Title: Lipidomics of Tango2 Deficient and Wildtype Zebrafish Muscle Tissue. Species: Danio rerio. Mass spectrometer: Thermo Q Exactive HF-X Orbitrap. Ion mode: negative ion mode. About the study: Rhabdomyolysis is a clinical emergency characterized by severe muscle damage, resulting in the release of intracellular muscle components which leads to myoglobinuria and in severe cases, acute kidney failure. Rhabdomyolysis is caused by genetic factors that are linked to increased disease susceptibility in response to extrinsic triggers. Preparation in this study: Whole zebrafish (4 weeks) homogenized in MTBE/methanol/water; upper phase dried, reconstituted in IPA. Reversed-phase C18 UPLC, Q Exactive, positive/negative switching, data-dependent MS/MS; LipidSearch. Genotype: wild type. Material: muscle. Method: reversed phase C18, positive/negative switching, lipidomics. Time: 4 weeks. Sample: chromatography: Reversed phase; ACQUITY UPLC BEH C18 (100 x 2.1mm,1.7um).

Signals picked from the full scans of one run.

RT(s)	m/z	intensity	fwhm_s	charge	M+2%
72	663.3243	4.5e5	12	-	-
72	651.2511	4.4e5	9	-	-
72	667.3180	4.3e5	15	-	-
72	695.3879	4.2e5	14	-	-
72	567.2666	4.1e5	12	-	-
72	585.3127	3.8e5	11	-	-
72	547.2391	3.6e5	8	-	-
72	351.1667	3.5e5	11	-	-
72	257.1035	3.0e5	11	-	-
73	523.2774	1.2e6	14	-	-
73	345.1560	1.0e6	15	-	-
73	649.1281	7.4e5	8	-	-
73	347.1717	7.4e5	15	-	-
73	551.2335	5.5e5	8	-	-
73	549.2561	5.5e5	11	-	-
73	681.3723	5.2e5	14	-	-
73	569.3184	5.0e5	14	-	-
73	349.1875	5.0e5	11	-	-
73	533.2242	4.9e5	10	-	-
73	443.2298	4.9e5	15	-	-
73	537.2926	4.9e5	11	-	-
73	705.3359	4.7e5	14	-	-
73	591.3039	4.3e5	15	-	-
73	723.3831	4.2e5	12	-	-
73	461.2048	3.8e5	12	-	-
73	509.2969	3.8e5	11	-	-
73	647.3669	3.2e5	18	-	-
73	767.4102	3.0e5	10	-	-
73	737.3982	2.9e5	8	-	-
73	501.2352	2.9e5	15	-	-
74	449.2407	1.4e6	14	1	-
74	505.2669	1.1e6	15	-	-
74	257.1399	9.9e5	11	-	-
74	387.2037	9.7e5	16	-	-
74	315.1454	9.0e5	14	-	-
74	389.1828	9.0e5	14	-	-
74	511.2762	8.8e5	15	-	-
74	581.3195	8.7e5	15	-	-
74	535.2776	7.9e5	15	-	-
74	331.1766	7.8e5	14	-	-
74	246.1503	7.4e5	8	-	-
74	375.2032	7.2e5	15	-	-
74	519.2824	7.1e5	14	-	-
74	565.3244	7.0e5	11	-	-
74	637.3457	7.0e5	14	-	-
74	463.2562	6.9e5	11	-	-
74	429.2137	6.9e5	12	-	-
74	549.3296	6.9e5	10	-	-
74	487.2561	6.9e5	16	-	-
74	607.2617	6.5e5	12	-	-
74	493.2665	6.4e5	15	-	-
74	683.3877	6.3e5	7	-	-
74	621.3510	6.1e5	12	-	-
74	549.2930	6.1e5	15	-	-
74	679.3574	6.0e5	10	-	-
74	697.3980	6.0e5	10	-	-
74	503.2876	5.9e5	14	-	-
74	359.2080	5.5e5	14	-	-
74	289.1296	5.5e5	12	-	-
74	593.3194	5.4e5	14	-	-
74	633.3521	5.4e5	11	-	-
74	215.0925	5.3e5	12	-	-
74	505.2304	5.3e5	11	-	-
74	419.2297	5.2e5	11	-	-
74	635.3311	5.1e5	12	-	-
74	651.3257	4.9e5	15	-	-
74	633.3150	4.9e5	15	-	-
74	603.2650	4.8e5	7	-	-
74	429.2503	4.8e5	15	-	-
74	427.2344	4.8e5	11	-	-
74	549.2185	4.7e5	12	-	-
74	623.3662	4.6e5	10	-	-
74	363.1670	4.6e5	14	-	-
74	647.2919	4.5e5	6	-	-
74	583.2963	4.5e5	12	-	-
74	255.1240	4.5e5	15	-	-
74	399.2029	4.5e5	12	-	-
74	327.1454	4.3e5	11	-	-
74	609.2767	4.3e5	14	-	-
74	385.2238	4.3e5	10	-	-
74	707.3514	4.3e5	14	-	-
74	453.2353	4.2e5	15	-	-
74	709.3675	4.2e5	8	-	-
74	563.2721	4.1e5	16	-	-
74	739.4146	3.8e5	8	-	-
74	663.3616	3.7e5	14	-	-
74	379.1983	3.6e5	12	-	-
74	387.1667	3.6e5	14	-	-
74	525.2916	3.4e5	10	-	-
74	733.3300	3.2e5	6	-	-
74	365.1823	3.1e5	8	-	-
74	587.3094	3.0e5	17	-	-
76	357.1929	1.4e6	14	1	-
76	447.2250	1.4e6	14	1	-
76	545.2609	1.4e6	11	1	-
76	461.2403	1.2e6	15	-	-
76	507.2821	1.2e6	12	-	-
76	317.1612	1.2e6	12	-	-
76	489.2719	1.2e6	15	1	-
76	273.1349	1.1e6	14	-	-
